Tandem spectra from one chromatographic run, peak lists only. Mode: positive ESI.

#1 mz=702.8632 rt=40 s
430.913 / 0.06, 362.928 / 0.24
294.939 / 0.05, 226.952 / 1.00
158.964 / 0.51, 90.977 / 0.38

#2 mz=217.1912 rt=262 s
173.117 / 1.00, 172.133 / 0.73
157.042 / 0.54, 155.107 / 0.29
109.101 / 0.46

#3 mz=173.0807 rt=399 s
173.079 / 0.05, 150.014 / 1.00
145.035 / 0.05, 132.004 / 0.14
122.019 / 0.65, 99.003 / 0.13

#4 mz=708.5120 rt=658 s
665.460 / 0.04, 663.454 / 0.42
609.401 / 0.04, 607.393 / 0.62
552.332 / 0.04, 551.329 / 0.54
497.271 / 0.06, 496.267 / 0.04
495.266 / 1.00, 439.204 / 0.60
383.140 / 0.30, 327.077 / 0.12

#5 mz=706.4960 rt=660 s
663.455 / 0.28, 607.392 / 0.49
551.329 / 0.58, 495.266 / 1.00
439.204 / 0.48, 383.141 / 0.34
359.029 / 0.10, 357.051 / 0.03
355.070 / 0.04, 344.978 / 0.04
327.079 / 0.13, 91.058 / 0.08

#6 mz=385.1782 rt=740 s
385.179 / 1.00, 372.851 / 0.07
337.163 / 0.06, 330.845 / 0.06
255.121 / 0.12, 237.109 / 0.07
197.079 / 0.13, 181.084 / 0.09
138.018 / 0.05, 137.057 / 0.12
123.042 / 0.17, 90.122 / 0.07
88.109 / 0.10

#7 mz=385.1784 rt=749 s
385.180 / 1.00, 324.327 / 0.13
311.146 / 0.08, 294.808 / 0.06
277.991 / 0.06, 255.121 / 0.14
197.079 / 0.06, 181.084 / 0.08
177.790 / 0.06, 137.058 / 0.12
123.042 / 0.15, 88.109 / 0.15

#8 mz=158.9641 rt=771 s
136.051 / 0.07, 132.055 / 0.05
118.040 / 0.06, 90.977 / 1.00
77.014 / 0.04

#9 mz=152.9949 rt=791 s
152.995 / 0.08, 140.976 / 0.13
135.970 / 0.17, 129.979 / 0.28
117.960 / 0.30, 112.018 / 0.72
111.968 / 0.59, 111.020 / 0.08
101.011 / 0.14, 100.014 / 0.32
98.007 / 0.48, 89.002 / 1.00
88.952 / 0.14, 88.004 / 0.16

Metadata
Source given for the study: environmental samples
Instrument: Q Exactive
Preparation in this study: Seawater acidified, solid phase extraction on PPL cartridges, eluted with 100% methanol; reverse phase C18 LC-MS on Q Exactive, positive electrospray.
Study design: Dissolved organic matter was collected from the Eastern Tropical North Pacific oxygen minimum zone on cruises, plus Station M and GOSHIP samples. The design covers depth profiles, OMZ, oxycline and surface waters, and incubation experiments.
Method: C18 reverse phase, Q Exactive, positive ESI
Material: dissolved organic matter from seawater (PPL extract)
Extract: solid phase extraction (PPL), methanol
Project: Lab ETNP 2017 and 2018
